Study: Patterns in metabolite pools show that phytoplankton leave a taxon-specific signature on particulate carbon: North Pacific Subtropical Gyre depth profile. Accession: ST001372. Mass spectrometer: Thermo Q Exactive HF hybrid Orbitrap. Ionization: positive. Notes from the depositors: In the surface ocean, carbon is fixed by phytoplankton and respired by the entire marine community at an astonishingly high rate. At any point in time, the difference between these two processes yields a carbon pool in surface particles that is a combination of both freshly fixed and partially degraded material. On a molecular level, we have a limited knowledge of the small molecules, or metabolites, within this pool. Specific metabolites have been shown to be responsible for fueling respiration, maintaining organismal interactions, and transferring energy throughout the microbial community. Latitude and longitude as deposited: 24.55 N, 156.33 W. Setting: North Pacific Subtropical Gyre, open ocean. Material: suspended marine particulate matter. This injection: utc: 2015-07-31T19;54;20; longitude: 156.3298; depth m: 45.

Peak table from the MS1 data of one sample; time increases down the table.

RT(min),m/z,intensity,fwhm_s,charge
11.76,504.311,5.5e4,7,-
11.77,284.331,1.0e5,4,1
11.78,481.235,4.9e4,6,1
11.79,441.242,1.5e5,6,1
11.79,476.280,1.5e5,6,1
11.80,156.991,8.2e4,2,-
11.85,216.096,4.0e4,31,-
11.87,95.050,7.5e4,6,-
11.89,519.370,4.2e4,5,2
11.89,409.314,4.5e5,3,1
11.89,425.288,2.3e5,3,1
11.89,420.332,1.1e5,3,1
11.89,171.138,9.3e4,3,1
11.89,403.306,8.3e4,3,1
11.90,156.991,8.1e4,5,-
11.90,123.046,5.8e4,6,-
11.95,270.316,5.5e4,4,1
11.96,95.050,5.6e4,8,-
11.97,156.991,8.6e4,4,-
11.99,156.991,7.8e4,2,-
11.99,123.046,5.3e4,4,-
12.00,215.980,1.9e5,361,-
12.01,213.983,5.8e5,383,-
12.01,211.988,3.9e4,318,-
12.05,123.046,4.9e4,2,-
12.06,548.391,6.8e4,4,2
12.08,156.991,8.2e4,4,-
12.11,593.367,7.3e4,5,1
12.11,604.385,4.0e4,5,1
12.13,123.046,5.3e4,4,-
12.14,127.039,2.4e5,2,-
12.14,111.044,1.5e5,2,-
12.18,212.986,6.0e4,322,-
12.19,95.050,5.6e4,17,-
12.22,577.412,6.8e4,5,2
12.22,123.046,5.3e4,8,-
12.26,130.534,5.0e5,400,-
12.26,131.035,6.3e4,31,-
12.27,271.275,3.8e5,3,1
12.30,216.096,3.9e4,14,-
12.31,156.991,7.9e4,22,-
12.37,284.295,1.1e5,4,1
12.39,597.919,4.1e4,5,2
12.40,606.433,7.5e4,4,2
12.41,216.096,4.2e4,9,-
12.41,312.677,5.5e4,323,-
12.48,156.991,7.4e4,2,-
12.50,95.050,5.7e4,48,-
12.51,216.096,4.3e4,9,-
12.52,100.076,2.4e5,366,-
12.54,169.141,1.1e5,229,-
12.54,635.453,7.9e4,4,2
12.54,554.177,5.2e4,3,1
12.54,156.991,7.3e4,5,-
12.54,626.940,4.0e4,4,2
12.56,216.096,4.3e4,7,-
12.62,123.046,4.4e4,2,-
12.66,156.991,7.1e4,5,-
12.66,123.046,4.5e4,6,-
12.67,664.474,6.5e4,5,2
12.68,655.961,4.1e4,5,2
12.69,156.991,6.4e4,3,-
12.73,384.348,2.3e5,3,1
12.73,338.342,1.6e5,3,1
12.73,216.096,3.9e4,4,-
12.74,156.991,6.9e4,2,-
12.77,123.046,3.9e4,3,-
12.79,156.991,6.3e4,4,-
12.80,684.982,4.4e4,5,2
12.81,693.495,6.2e4,5,2
12.84,131.035,5.8e4,112,-
12.86,156.991,6.5e4,5,-
12.90,205.017,1.4e5,292,-
12.91,111.021,2.1e5,6,-
12.93,722.516,6.5e4,4,2
12.93,156.991,6.3e4,6,-
12.93,714.003,4.1e4,5,2
12.95,371.316,6.7e4,3,1
12.97,111.020,1.8e5,2,-
13.00,111.021,1.8e5,8,-
13.03,156.991,5.8e4,2,-
13.04,751.537,4.3e4,5,1
13.06,743.024,4.1e4,4,2
13.06,92.038,1.2e5,395,-
13.08,195.121,3.9e4,382,-
13.10,118.069,4.8e4,25,-
13.10,216.096,3.9e4,13,-
13.10,94.547,6.1e4,232,-
13.10,156.991,6.0e4,6,-
13.10,436.343,4.3e4,3,1
13.10,123.046,3.9e4,9,-
13.11,392.288,2.7e5,9,1
13.11,91.030,5.9e4,314,-
13.11,413.267,4.5e4,3,1
13.11,438.320,4.1e4,3,1
13.16,628.196,5.2e4,3,1
13.16,95.050,4.1e4,43,-
13.16,772.045,4.0e4,4,2
13.17,156.991,5.9e4,3,-
13.17,780.558,4.5e4,5,2
